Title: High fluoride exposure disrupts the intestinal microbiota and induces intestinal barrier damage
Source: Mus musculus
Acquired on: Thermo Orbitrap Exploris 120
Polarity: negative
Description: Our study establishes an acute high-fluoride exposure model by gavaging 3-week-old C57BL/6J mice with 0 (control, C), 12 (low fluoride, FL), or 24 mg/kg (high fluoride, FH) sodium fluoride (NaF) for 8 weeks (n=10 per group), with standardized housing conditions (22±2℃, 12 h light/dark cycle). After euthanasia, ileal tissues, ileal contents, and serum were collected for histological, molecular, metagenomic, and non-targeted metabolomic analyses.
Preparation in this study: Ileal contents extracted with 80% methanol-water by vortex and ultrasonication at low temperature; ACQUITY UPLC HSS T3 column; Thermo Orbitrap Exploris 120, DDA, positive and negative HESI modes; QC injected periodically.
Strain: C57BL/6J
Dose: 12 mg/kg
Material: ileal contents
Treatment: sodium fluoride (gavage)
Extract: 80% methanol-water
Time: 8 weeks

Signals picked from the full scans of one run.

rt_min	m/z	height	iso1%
2.66	207.836	7.7e5	-
2.66	215.868	4.8e5	-
2.68	88.988	1.1e6	-
2.70	206.045	1.1e6	-
2.72	380.155	8.5e5	-
2.73	199.805	1.1e6	-
2.73	235.926	1.5e6	-
2.75	197.808	2.4e6	-
2.75	195.810	2.0e6	-
2.76	88.988	9.6e5	-
2.78	259.129	5.2e5	-
2.80	88.988	1.1e6	-
2.80	194.045	8.7e5	-
2.85	184.061	9.5e5	10
2.85	461.129	5.7e5	23
2.88	359.097	5.7e5	17
2.88	447.186	5.1e5	-
2.88	227.103	1.1e6	10
2.89	245.114	3.0e6	10
2.89	206.045	6.2e5	-
2.89	244.130	6.1e5	10
2.90	880.335	9.2e5	85
2.90	229.155	2.3e6	12
2.92	865.329	5.8e5	79
2.93	346.161	9.5e5	13
2.94	799.309	9.4e5	70
2.94	316.151	8.1e5	16
2.94	784.303	4.4e5	86
2.95	341.090	6.6e5	14
2.97	302.135	1.2e6	11
2.97	96.960	6.3e5	-
2.99	279.084	1.8e6	11
3.00	117.055	5.3e5	5
3.00	359.097	1.1e6	19
3.01	227.140	1.5e6	14
3.01	330.166	1.3e6	14
3.01	360.140	4.9e5	16
3.02	381.139	4.3e5	21
3.02	447.113	1.7e6	21
3.02	251.103	5.4e5	16
3.03	388.172	4.6e5	15
3.03	735.188	5.0e5	-
3.03	176.038	5.0e5	-
3.04	472.158	1.8e6	24
3.04	638.172	5.0e5	30
3.04	309.145	4.5e5	16
3.04	359.061	4.0e5	16
3.05	676.268	6.0e5	31
3.05	619.247	4.4e5	35
3.05	278.114	5.7e5	16
3.05	302.135	1.2e6	11
3.05	702.330	1.0e6	37
3.06	389.121	4.0e5	18
3.06	415.081	2.1e6	18
3.07	778.372	2.0e6	42
3.07	245.114	1.6e6	10
3.07	229.155	2.2e6	14
3.07	332.124	7.5e5	15
3.07	552.143	4.7e5	21
3.08	322.140	1.5e6	17
3.08	403.123	4.0e5	20
3.08	445.134	1.6e6	22
3.08	415.182	8.5e5	22
3.09	496.204	9.9e5	28
3.09	261.007	1.8e6	12
3.09	219.087	1.0e6	10
3.09	346.161	4.6e5	13
3.10	75.009	1.5e6	-
3.10	330.166	8.6e5	12
3.10	348.119	4.6e5	20
3.10	607.187	1.2e6	27
3.10	707.336	9.8e5	35
3.10	227.103	8.3e5	16
3.10	530.151	5.1e5	31
3.11	665.180	1.6e6	40
3.11	349.012	1.2e6	16
3.11	429.153	1.2e6	23
3.11	271.069	9.3e5	13
3.11	507.096	8.9e5	32
3.11	239.059	6.5e5	12
3.11	611.261	5.8e5	39
3.11	249.087	5.0e5	-
3.11	161.081	4.4e5	-
3.11	465.143	9.3e5	25
3.11	351.129	7.3e5	13
3.11	260.023	5.0e5	-
3.11	497.067	4.7e5	32
3.11	299.077	4.2e5	-
3.12	227.140	7.3e5	-
3.13	313.092	2.3e6	17
3.13	293.077	9.4e5	13
3.13	402.122	6.8e5	-
3.13	158.082	1.5e6	7
3.13	230.996	1.4e6	-
3.13	246.991	1.3e6	10
3.13	324.022	9.2e5	11
3.13	332.044	5.2e5	17
3.14	288.156	8.6e5	17
3.14	235.108	7.5e5	15
3.14	321.064	6.0e5	16
3.14	356.145	5.1e5	-
3.14	485.186	4.1e5	-
3.14	202.072	4.0e5	-
3.14	284.124	1.0e6	12
3.14	310.093	4.0e5	-
3.14	188.986	1.7e6	-
3.14	404.074	1.5e6	19
3.14	343.962	8.2e5	13
3.14	129.019	6.9e5	-
3.15	345.075	1.4e6	17
3.15	431.093	8.8e5	15
3.15	389.071	8.6e5	17
3.15	718.361	5.7e5	34
3.16	291.098	1.6e6	16
3.16	360.093	4.0e5	-
3.16	628.234	7.7e5	36
3.16	361.142	5.1e5	17
3.17	645.309	1.3e6	33
3.17	417.103	5.0e5	-
3.17	274.038	1.1e6	13
3.17	128.035	1.0e6	-
3.17	241.119	9.5e5	12
3.17	281.111	7.9e5	13
3.17	342.130	6.6e5	-
3.17	295.106	4.2e5	-
3.18	342.166	1.1e6	19
3.18	359.053	6.6e5	14
3.18	260.032	6.0e5	10
3.18	322.125	5.7e5	-
3.18	225.076	5.6e5	15
3.18	287.051	4.7e5	16
3.18	293.114	4.5e5	13
3.18	359.127	4.5e5	-
3.18	557.207	4.2e5	20
3.18	455.176	7.7e5	23
3.19	539.234	5.8e5	25
3.19	261.087	1.1e6	16
3.19	458.151	5.2e5	21
3.20	395.155	3.5e6	17
3.20	232.082	6.0e5	9
3.20	275.022	5.5e5	-
3.21	75.009	1.5e6	-
3.21	403.160	7.8e5	23
3.21	284.125	7.0e5	12
3.21	351.119	6.7e5	17
3.21	222.077	5.3e5	-
3.21	506.187	1.3e6	23
3.21	158.082	1.2e6	7
3.21	479.168	1.0e6	23
3.21	229.155	6.2e5	11
3.22	431.155	9.3e5	22
3.22	293.100	4.4e5	-
3.22	607.187	4.0e5	34
3.23	463.149	2.2e6	22
3.23	387.092	1.2e6	19
3.23	655.305	5.8e5	32
3.23	258.991	2.5e6	9
3.23	427.081	1.7e6	19
3.23	299.077	8.7e5	17
3.23	381.115	4.9e5	-
3.24	382.113	8.4e5	17
3.24	389.146	4.3e5	16
3.24	395.155	2.6e6	19
3.25	519.143	1.3e6	29
3.25	241.108	9.0e5	12
3.25	227.103	7.5e5	10
3.25	181.050	6.7e5	9
3.25	316.012	5.0e5	14
3.25	360.177	1.0e6	16
3.25	162.839	7.3e5	-
3.25	317.125	5.2e5	14
3.25	313.055	4.8e5	-
3.25	459.150	4.4e5	27
3.25	451.217	4.1e5	28
3.26	451.135	1.2e6	24
3.26	425.075	2.2e6	17
3.26	160.842	7.3e5	-
3.26	187.861	5.0e5	-
3.27	216.087	2.1e6	9
3.27	261.124	6.5e5	17
3.27	583.260	5.6e5	30
3.27	198.077	4.0e5	-
3.27	682.340	4.2e5	41
3.27	453.111	4.2e5	20
3.27	255.050	4.0e5	13
3.28	369.177	1.6e6	14
3.28	248.059	7.0e5	11
3.28	388.171	2.9e6	15
3.28	341.182	9.5e5	17
3.28	500.235	8.6e5	23
3.29	600.262	1.1e6	25
3.29	315.095	5.4e5	17
3.29	587.234	3.4e6	31
3.29	275.103	5.9e5	13
3.29	128.035	5.6e5	-
3.29	222.077	5.3e5	12
3.30	284.161	1.9e6	12
3.30	269.102	8.9e5	12
3.30	617.255	7.6e5	33
3.30	344.181	4.7e5	24
3.30	289.111	4.3e5	-
3.30	906.430	4.0e5	45
3.30	356.120	6.3e5	26
3.30	290.114	4.2e5	-
3.31	778.372	1.1e6	49
3.31	425.141	5.5e5	17
3.31	255.033	7.5e5	12
3.31	278.106	6.1e5	14
3.31	280.082	4.8e5	-
3.31	359.097	4.2e5	-
3.32	284.125	1.8e6	12
3.32	252.087	9.8e5	12
3.32	314.135	4.7e5	-
3.32	598.276	4.2e5	38
3.32	286.177	2.4e6	13
3.32	389.181	1.3e6	26
3.32	503.178	6.7e5	25
3.32	265.075	6.5e5	11
3.32	138.056	4.3e5	-
3.32	258.044	4.3e5	-
3.32	365.144	2.1e6	15
3.32	398.108	6.4e5	20
3.32	590.259	4.3e5	33
3.33	431.118	3.1e6	19
3.33	554.282	1.7e6	30
3.33	243.171	1.1e6	14
3.33	260.103	7.9e5	12
3.33	571.309	5.0e5	28
3.34	382.113	1.5e6	19
3.34	447.113	1.0e6	20
3.34	303.017	8.4e5	13
3.34	261.088	4.4e5	-
3.34	387.129	4.3e5	16
3.34	487.148	4.0e5	23
3.35	524.271	6.0e5	30
3.35	537.181	7.7e5	27
3.35	399.187	7.5e5	17
3.36	259.118	4.0e5	-
3.36	193.054	4.0e5	-
3.36	242.022	3.4e6	12
3.36	269.041	3.1e6	12
3.36	413.098	1.5e6	25
3.36	352.103	1.4e6	19
3.36	366.886	8.3e5	14
3.36	162.056	5.9e5	12
3.37	137.024	4.2e5	-
3.37	422.156	1.3e6	16
3.37	391.123	1.2e6	15
3.37	385.106	6.1e5	22
3.38	286.177	1.1e6	14
3.38	431.082	4.7e5	24
3.38	425.101	3.5e6	20
3.38	243.087	7.7e5	10
3.38	246.098	6.2e5	12
3.39	275.022	1.0e6	11
3.39	347.043	5.9e5	15
3.39	417.176	5.7e5	21
3.39	242.996	2.3e6	10
3.39	628.330	1.4e6	38
3.39	514.156	1.2e6	24
3.39	216.124	1.2e6	10
3.39	569.114	5.9e5	26
3.39	179.035	4.4e5	-
3.40	333.028	2.9e6	13
3.40	313.086	7.9e5	16
3.40	230.103	7.7e5	9
3.40	233.103	4.1e5	-
3.40	337.150	8.4e5	17
3.40	356.182	7.8e5	18
3.40	188.092	7.5e5	-
3.40	241.119	5.3e5	14
3.40	470.261	1.2e6	22
3.40	433.207	9.2e5	25
3.41	203.092	5.2e5	-
3.41	253.108	5.1e5	-
3.41	435.129	1.0e6	23
3.41	315.082	6.5e5	11
3.42	258.991	1.2e6	-
3.42	230.996	8.5e5	10
3.42	243.171	6.2e5	12
3.42	793.258	4.3e5	35
3.42	529.191	4.1e5	31
3.42	555.221	8.1e5	26
3.42	519.244	8.0e5	28
3.42	582.239	5.9e5	25
3.42	519.113	5.4e5	28
3.43	421.135	1.2e6	13
3.43	539.286	3.3e6	35
3.43	415.160	1.5e6	23
3.43	261.087	9.8e5	-
3.43	246.098	8.6e5	13
3.43	193.050	8.2e5	-
3.43	358.197	4.4e5	-
3.44	349.113	1.9e6	14
3.44	434.203	5.2e5	24
3.44	529.258	4.9e5	25
3.44	220.061	2.4e6	12
3.44	359.170	7.8e5	24
3.44	755.203	6.7e5	41
3.45	245.012	9.5e5	10
3.45	318.109	4.6e5	16
3.45	401.156	1.3e6	21
3.45	344.182	5.7e5	21
3.45	371.097	5.6e5	-
3.45	719.192	4.9e5	41
3.45	293.114	4.5e5	-
3.45	551.140	4.3e5	29
3.46	389.181	3.0e6	20
3.46	587.233	1.5e6	29
3.46	323.124	7.7e5	24
3.46	611.161	4.8e5	29
3.46	313.056	4.2e5	-
3.46	351.068	2.5e6	15
3.46	327.108	9.3e5	16
3.46	465.143	5.4e5	19
3.46	485.224	4.9e5	21
3.47	449.108	1.3e6	24
3.47	581.150	5.0e5	32
3.47	431.191	2.7e6	23
3.47	425.101	2.1e6	21
3.47	75.009	1.5e6	-
3.47	553.205	1.1e6	29
3.47	517.228	8.6e5	23
3.47	431.097	7.2e5	23
3.47	580.224	6.3e5	26
3.47	187.861	4.7e5	-
3.48	469.192	7.5e5	23
3.48	404.191	4.1e5	-
3.48	287.124	7.0e5	15
3.48	195.810	5.2e5	-
3.48	241.119	4.7e5	-
3.48	253.017	1.0e6	-
3.48	162.839	8.9e5	-
3.48	593.150	7.4e5	26
3.48	197.807	6.7e5	-
3.48	243.171	4.8e5	-
3.49	160.842	9.2e5	-
3.49	504.113	5.8e5	28
3.49	215.001	4.9e5	-
3.49	565.213	2.4e6	27
3.49	319.139	7.9e5	16
3.50	212.002	3.4e6	-
3.50	361.139	9.3e5	-
3.50	557.293	7.7e5	26
3.50	259.075	6.4e5	13
3.50	444.053	4.8e5	19
3.50	75.009	1.4e6	-
3.50	241.108	1.0e6	13
3.50	330.203	5.2e5	16
3.50	482.225	4.1e5	29
3.51	440.254	2.8e6	29
3.51	387.165	2.3e6	20
3.51	397.185	1.5e6	26
3.51	285.170	5.6e5	24
3.51	679.260	5.2e5	41
3.52	227.128	2.7e6	14
3.52	365.181	1.4e6	20
3.52	215.536	1.1e6	18
3.52	401.181	9.1e5	-
3.52	278.106	5.4e5	-
3.52	195.066	4.6e5	-
3.52	75.009	1.6e6	-
3.52	404.191	1.3e6	16
3.52	309.100	1.0e6	-
3.52	708.127	7.8e5	30
3.52	402.005	5.9e5	-
3.52	358.176	4.7e5	-
3.52	370.065	4.1e5	-
3.53	517.100	5.8e5	26
3.53	447.154	2.1e6	17
3.53	483.096	7.5e5	25
3.53	415.102	4.8e5	-
3.53	617.258	4.5e5	28
3.54	451.079	2.4e6	27
3.54	478.098	1.3e6	22
3.54	253.050	6.6e5	19
3.54	877.212	5.1e5	-
3.54	337.149	4.9e5	22
3.54	357.213	4.8e5	-
3.54	165.019	1.9e6	10
3.54	281.139	1.6e6	16
3.54	399.165	1.3e6	21
3.54	279.090	8.5e5	14
3.54	605.243	8.5e5	33
3.54	203.092	6.5e5	-
3.54	655.150	4.7e5	41
3.55	513.106	8.1e5	28
3.55	241.119	6.9e5	-
3.55	289.038	6.0e5	-
3.55	313.067	4.4e5	-
3.55	491.119	3.0e6	25
3.56	172.097	2.6e6	11
3.56	438.239	1.7e6	31
3.56	664.293	8.7e5	70
3.56	533.129	8.4e5	25
3.56	301.140	7.6e5	14
3.56	216.087	6.1e5	-
3.56	484.245	4.0e5	26
3.56	365.080	2.4e6	16
3.56	363.108	7.2e5	-
